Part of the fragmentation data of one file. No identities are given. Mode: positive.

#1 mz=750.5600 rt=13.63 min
-----
88.1122, 999;
117.0219, 22;
140.8882, 23;
177.1835, 23;
189.8681, 21;
534.2773, 25;
627.3423, 24;
738.0944, 25
-----

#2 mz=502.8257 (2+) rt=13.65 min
-----
88.1122, 245;
91.3746, 72;
164.9301, 205;
266.8789, 164;
284.8893, 523;
284.9187, 35;
306.8706, 150;
368.8271, 264;
382.8659, 29;
386.8375, 999;
404.8482, 753
-----

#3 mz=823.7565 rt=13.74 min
-----
111.0727, 218;
362.0761, 240;
371.3339, 217;
523.4607, 855;
524.4644, 297;
550.4855, 919;
551.4906, 999;
552.4977, 370;
577.5151, 327;
598.3028, 236
-----

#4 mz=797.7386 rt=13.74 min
-----
187.0756, 512;
297.1248, 623;
497.4471, 838;
523.4622, 848;
524.4703, 999;
552.4963, 868
-----

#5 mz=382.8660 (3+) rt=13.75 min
-----
142.9484, 101;
164.9302, 647;
244.8962, 62;
262.9070, 173;
266.8785, 443;
284.8890, 999;
346.8452, 34;
364.8560, 56
-----

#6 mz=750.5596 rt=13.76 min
-----
88.1122, 999;
412.1920, 25;
584.7836, 24;
649.0562, 25;
666.4695, 26
-----

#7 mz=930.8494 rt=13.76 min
-----
102.1279, 999;
123.3107, 52;
126.3939, 47;
129.3284, 50;
162.0122, 56
-----

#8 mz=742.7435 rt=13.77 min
-----
55.9051, 81;
59.0495, 118;
63.0403, 74;
134.0776, 84;
287.9105, 88;
343.2923, 85;
426.8306, 139;
510.7686, 568;
528.7792, 999;
544.3473, 81;
546.7888, 724
-----

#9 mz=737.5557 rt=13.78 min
-----
117.0902, 47;
215.0431, 49;
374.6631, 53;
544.9733, 47;
701.6559, 55;
737.5568, 999
-----

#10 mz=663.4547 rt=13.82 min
-----
74.9908, 36;
75.9067, 46;
125.9839, 39;
136.8373, 45;
178.2179, 43;
222.7800, 50;
439.1998, 90;
495.2668, 999;
551.3287, 972;
580.8830, 51;
607.3948, 607;
663.4566, 101
-----

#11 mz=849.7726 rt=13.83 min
-----
147.8679, 705;
149.9863, 702;
202.0130, 694;
265.9024, 764;
454.4529, 982;
759.4604, 999
-----

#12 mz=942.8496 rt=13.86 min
-----
72.8454, 56;
78.2216, 68;
88.1122, 999;
88.4042, 68
-----

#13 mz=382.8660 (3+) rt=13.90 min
-----
142.9481, 72;
164.9301, 619;
244.8965, 54;
262.9070, 182;
266.8783, 435;
284.8889, 999;
346.8445, 43;
364.8549, 58;
382.8664, 34
-----

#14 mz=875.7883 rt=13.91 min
-----
114.1188, 698;
387.4622, 761;
398.4834, 999;
538.6467, 718;
553.2527, 807
-----

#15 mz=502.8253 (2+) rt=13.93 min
-----
88.1122, 162;
91.3749, 64;
164.9301, 226;
262.9070, 21;
266.8784, 229;
284.8889, 604;
288.8582, 22;
306.8708, 111;
368.8269, 219;
382.8656, 25;
386.8373, 999;
396.0657, 20;
404.8478, 734;
768.6444, 21
-----

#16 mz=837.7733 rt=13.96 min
-----
59.0494, 831;
87.9871, 999;
122.0438, 813;
294.2938, 872;
784.5026, 951
-----

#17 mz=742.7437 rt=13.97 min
-----
87.9980, 79;
109.0680, 76;
461.5057, 77;
510.7656, 473;
520.4263, 74;
528.7785, 999;
546.7857, 687
-----

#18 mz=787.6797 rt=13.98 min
-----
68.0196, 71;
123.9977, 74;
136.1324, 76;
184.0739, 83;
193.9111, 79;
463.0533, 89;
787.6781, 999
-----

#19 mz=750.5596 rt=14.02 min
-----
88.1122, 999;
127.9802, 20;
459.7398, 28;
478.3010, 24;
610.0286, 24;
636.1794, 23;
644.7681, 23
-----

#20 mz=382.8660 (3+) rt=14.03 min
-----
142.9483, 91;
164.9301, 645;
244.8962, 68;
262.9068, 174;
266.8783, 414;
284.8889, 999;
346.8457, 38;
364.8547, 42;
382.8662, 26
-----

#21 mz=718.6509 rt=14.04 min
-----
69.0313, 999;
69.0375, 758;
69.9641, 866;
83.8871, 798;
102.8746, 841;
171.7917, 998;
184.0722, 853;
281.1976, 880;
282.9355, 915;
516.6171, 984;
646.8091, 956
-----

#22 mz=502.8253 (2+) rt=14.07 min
-----
88.1121, 92;
164.9298, 226;
266.8781, 188;
284.8890, 614;
306.8709, 114;
368.8272, 210;
382.8630, 20;
386.8370, 999;
404.8476, 724
-----

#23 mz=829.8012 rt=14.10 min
-----
71.0857, 32;
81.0700, 30;
95.0857, 27;
225.2222, 86;
272.2966, 25;
523.4718, 461;
570.5483, 999
-----

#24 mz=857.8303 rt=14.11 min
-----
67.1389, 755;
91.6435, 845;
101.1532, 999;
116.4796, 722;
175.3873, 718;
204.0470, 926;
216.3273, 786;
375.0055, 820
-----

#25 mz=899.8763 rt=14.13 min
-----
88.1122, 999
-----

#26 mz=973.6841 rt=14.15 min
-----
70.1008, 23;
82.0263, 22;
142.9482, 999;
260.9860, 22;
853.7192, 364
-----

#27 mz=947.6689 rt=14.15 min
-----
88.1123, 277;
101.8658, 28;
119.0412, 32;
142.9481, 999;
688.7409, 41;
827.7098, 300
-----

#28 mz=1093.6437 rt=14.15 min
-----
113.0919, 52;
117.8693, 48;
129.8847, 44;
164.9303, 999;
244.8972, 352;
262.9069, 850;
314.6743, 59;
381.4431, 52;
853.7222, 225;
905.4979, 58;
1013.9276, 62
-----

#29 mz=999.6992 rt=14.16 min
-----
142.9481, 999;
162.0117, 45;
207.9911, 52;
559.0810, 50;
581.9213, 53;
693.3208, 58;
879.7480, 339
-----

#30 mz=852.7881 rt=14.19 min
-----
74.0967, 304;
248.2797, 169;
316.7562, 158;
549.4858, 326;
551.4962, 192;
552.4995, 258;
553.4959, 183;
571.4695, 999;
577.5144, 366;
578.5147, 248;
597.4865, 759;
599.5040, 365;
833.3808, 225
-----

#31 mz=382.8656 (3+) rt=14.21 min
-----
142.9483, 91;
164.9302, 706;
244.8969, 57;
262.9069, 196;
266.8785, 444;
284.8890, 999;
346.8445, 31;
364.8544, 41;
382.8651, 34
-----

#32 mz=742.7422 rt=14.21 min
-----
59.0497, 84;
306.3324, 79;
510.7692, 356;
528.7745, 999;
546.7895, 594;
558.8580, 86;
597.8301, 88
-----

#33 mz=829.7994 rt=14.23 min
-----
61.0404, 62;
90.0380, 74;
96.8641, 70;
108.0970, 63;
147.0598, 64;
214.2359, 68;
318.9016, 106;
523.4764, 566;
570.5470, 999;
572.4784, 86;
732.0182, 104
-----

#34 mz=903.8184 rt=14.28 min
-----
79.0798, 697;
139.0590, 657;
151.8269, 611;
199.1624, 725;
330.2662, 755;
331.2887, 756;
493.1303, 668;
551.1279, 855;
604.5283, 999
-----

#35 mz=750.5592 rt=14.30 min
-----
88.1122, 999;
102.0986, 23;
270.9005, 23;
510.8869, 25
-----

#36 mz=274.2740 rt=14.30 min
-----
256.2619, 16;
274.2742, 999
-----

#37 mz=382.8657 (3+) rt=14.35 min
-----
142.9483, 82;
164.9301, 720;
244.8966, 52;
262.9069, 176;
266.8783, 450;
284.8888, 999;
346.8437, 35;
364.8547, 56;
382.8643, 25
-----

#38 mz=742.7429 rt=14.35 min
-----
78.0915, 67;
92.9591, 54;
158.1079, 52;
197.1724, 53;
426.8288, 87;
427.1032, 68;
492.7535, 73;
493.0258, 64;
510.7690, 477;
528.7806, 999;
546.7917, 695;
557.0037, 64;
706.1957, 65;
715.4835, 63
-----

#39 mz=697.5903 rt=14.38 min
-----
51.0389, 85;
99.0863, 100;
329.2452, 438;
697.5886, 999
-----

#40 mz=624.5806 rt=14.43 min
-----
65.9974, 379;
85.0185, 521;
110.1292, 413;
148.0778, 403;
159.9108, 426;
200.1577, 443;
213.1650, 801;
242.1967, 451;
367.3345, 840;
368.3382, 999;
508.7598, 509
-----

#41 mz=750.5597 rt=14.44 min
-----
88.1122, 999;
97.9045, 21;
122.9833, 24;
204.2509, 22;
405.1521, 21;
444.8122, 27
-----

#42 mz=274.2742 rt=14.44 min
-----
65.0205, 7;
91.3667, 26;
133.1135, 9;
274.2743, 999
-----

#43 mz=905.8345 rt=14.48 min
-----
176.7988, 75;
189.8338, 80;
604.5419, 650;
605.5404, 999;
606.5477, 858
-----

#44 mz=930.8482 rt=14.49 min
-----
93.2421, 793;
113.9951, 920;
357.1295, 999
-----

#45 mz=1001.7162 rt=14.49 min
-----
91.1082, 23;
124.9375, 25;
142.9482, 999;
229.8600, 26;
242.7990, 25;
312.8452, 31;
651.9493, 35;
782.9364, 29;
881.7662, 363
-----

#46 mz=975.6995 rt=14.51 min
-----
77.9447, 29;
79.9869, 30;
88.1123, 272;
89.1153, 43;
126.9541, 30;
142.9483, 999;
168.9296, 28;
201.9059, 33;
330.8188, 27;
402.2361, 32;
406.1603, 35;
855.7431, 359
-----

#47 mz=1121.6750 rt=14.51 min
-----
89.9610, 31;
117.9915, 34;
142.9484, 42;
164.9301, 999;
244.8968, 368;
262.9073, 970;
419.9317, 40;
443.8012, 38;
599.4999, 58;
881.7610, 244
-----

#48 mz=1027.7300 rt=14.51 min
-----
132.8288, 35;
142.9483, 999;
175.1333, 44;
260.9091, 37;
377.6645, 47;
907.7747, 467
-----

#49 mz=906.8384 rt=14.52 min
-----
74.0966, 999;
95.0859, 36;
107.8513, 39;
266.2579, 53;
284.1261, 44;
369.0899, 41;
517.8389, 41;
603.5359, 168;
604.5375, 88;
605.5404, 454;
606.5480, 432;
607.5516, 321;
625.5110, 331;
648.9379, 44;
705.5333, 45;
784.7117, 53
-----

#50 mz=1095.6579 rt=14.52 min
-----
100.0988, 48;
164.9300, 999;
244.8963, 395;
262.9072, 798;
458.5471, 63;
501.2691, 62;
787.0264, 61;
855.7341, 274;
1072.6665, 72
-----

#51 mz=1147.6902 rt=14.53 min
-----
164.9301, 999;
244.8951, 164;
256.2798, 72;
262.9063, 759;
348.8127, 73;
473.1280, 80;
735.1495, 78;
907.7673, 256
-----

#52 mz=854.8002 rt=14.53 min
-----
70.9561, 84;
87.9624, 86;
489.2869, 102;
551.5023, 162;
552.5038, 207;
553.5114, 631;
554.5143, 610;
555.5132, 210;
573.4851, 214;
577.5171, 150;
579.5268, 568;
580.5289, 999;
581.5313, 555;
599.4944, 613
-----

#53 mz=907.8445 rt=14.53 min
-----
74.0966, 185;
81.0698, 23;
95.0859, 31;
135.1172, 23;
265.2543, 59;
597.4871, 28;
603.5350, 478;
604.5417, 23;
625.5170, 999;
626.5231, 64
-----

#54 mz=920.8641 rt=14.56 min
-----
88.1122, 999
-----

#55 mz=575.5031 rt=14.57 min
-----
54.0722, 60;
81.0698, 107;
83.0854, 149;
95.0858, 169;
109.1015, 208;
135.1168, 105;
223.9020, 104;
235.2927, 85;
265.2532, 155;
461.9355, 102;
484.0156, 97;
554.9048, 91;
575.5021, 999
-----

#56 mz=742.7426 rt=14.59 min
-----
59.0499, 50;
76.0055, 50;
408.8220, 98;
426.8300, 71;
510.7659, 400;
528.7791, 999;
546.7892, 605;
630.3594, 66;
726.0858, 74
-----

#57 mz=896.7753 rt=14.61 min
-----
64.0023, 37;
429.9043, 48;
614.5247, 58;
665.8143, 57;
896.7790, 999
-----

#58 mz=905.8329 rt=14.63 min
-----
88.1122, 999;
99.8755, 478;
100.9179, 420;
450.9972, 465;
513.8800, 516;
538.9216, 506;
605.5413, 838
-----

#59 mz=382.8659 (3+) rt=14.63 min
-----
142.9480, 81;
164.9301, 658;
244.8960, 59;
262.9069, 164;
266.8783, 445;
284.8889, 999;
346.8444, 37;
364.8549, 57;
382.8656, 22
-----

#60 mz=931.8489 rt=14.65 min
-----
133.1326, 769;
225.8393, 886;
327.0846, 812;
666.3656, 873;
687.6313, 878;
690.3168, 999
-----

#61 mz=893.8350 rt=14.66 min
-----
62.9487, 443;
102.1279, 589;
148.1087, 518;
161.1472, 481;
228.1546, 655;
431.8191, 638;
470.7055, 575;
476.8463, 555;
587.7650, 704;
592.5292, 663;
593.5437, 999;
594.5396, 902;
598.8532, 640;
639.4913, 590;
712.2070, 570
-----

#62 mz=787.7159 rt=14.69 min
-----
76.9224, 28;
103.9617, 28;
148.8436, 33;
403.1164, 40;
441.3354, 34;
549.5748, 36;
787.7133, 999
-----

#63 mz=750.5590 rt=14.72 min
-----
54.5475, 22;
63.6996, 22;
66.2418, 25;
79.8321, 24;
88.1122, 999;
91.3669, 137;
91.6180, 26;
95.3696, 23;
109.5441, 24;
140.4757, 25;
155.6231, 30;
258.2099, 32;
475.3177, 31
-----

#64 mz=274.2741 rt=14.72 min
-----
103.9967, 8;
176.4386, 10;
274.2742, 999
-----

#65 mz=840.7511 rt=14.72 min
-----
93.9343, 28;
177.1677, 30;
197.9727, 28;
262.8990, 29;
459.0049, 27;
551.2106, 34;
553.5106, 38;
565.5162, 35;
566.5212, 120;
567.5240, 108;
767.1428, 39;
840.7507, 999
-----

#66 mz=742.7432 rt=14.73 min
-----
51.9061, 52;
150.1430, 66;
244.8865, 59;
341.0599, 70;
448.8102, 68;
498.9557, 63;
510.7685, 466;
528.7775, 999;
546.7910, 700;
632.8509, 77
-----

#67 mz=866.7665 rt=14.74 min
-----
71.0858, 85;
105.8524, 78;
266.2260, 69;
564.5096, 86;
565.5126, 94;
578.5192, 165;
579.5265, 145;
579.6168, 90;
592.5358, 146;
593.5439, 317;
866.7655, 999
-----

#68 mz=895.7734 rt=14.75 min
-----
338.2814, 27;
611.4900, 33;
895.7746, 999
-----

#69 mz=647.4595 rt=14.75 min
-----
58.9424, 27;
127.9593, 38;
279.2294, 61;
284.8097, 30;
296.7361, 34;
399.8917, 32;
647.4594, 999
-----

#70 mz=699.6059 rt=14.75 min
-----
64.8959, 168;
331.2608, 806;
546.6381, 212;
699.6014, 999
-----

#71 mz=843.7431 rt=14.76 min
-----
87.9052, 139;
140.0477, 177;
223.2633, 198;
288.8554, 156;
510.1885, 178;
550.4561, 190;
795.9163, 190;
843.7349, 999
-----

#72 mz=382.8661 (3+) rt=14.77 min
-----
142.9482, 88;
164.9302, 708;
244.8970, 61;
262.9072, 198;
266.8786, 436;
284.8892, 999;
346.8430, 30;
364.8554, 58;
382.8652, 28
-----

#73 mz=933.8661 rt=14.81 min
-----
120.9082, 242;
126.1234, 231;
265.2567, 277;
421.1067, 284;
521.7141, 308;
605.5353, 616;
605.8771, 305;
606.5446, 460;
632.5757, 336;
633.5704, 999;
634.5734, 605;
635.6332, 324;
839.8368, 353
-----

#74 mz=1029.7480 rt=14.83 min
-----
142.9481, 999;
159.0664, 41;
334.3690, 51;
575.9318, 58;
577.1401, 51;
599.8042, 49;
724.6051, 46;
774.6342, 49;
909.7841, 471
-----

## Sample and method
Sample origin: Homo sapiens
Acquired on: Thermo Q Exactive Orbitrap
Extract: butanol-methanol 1:1
Genotype: wild type control
Strain: 22Rv1
Material: prostate cancer cells
This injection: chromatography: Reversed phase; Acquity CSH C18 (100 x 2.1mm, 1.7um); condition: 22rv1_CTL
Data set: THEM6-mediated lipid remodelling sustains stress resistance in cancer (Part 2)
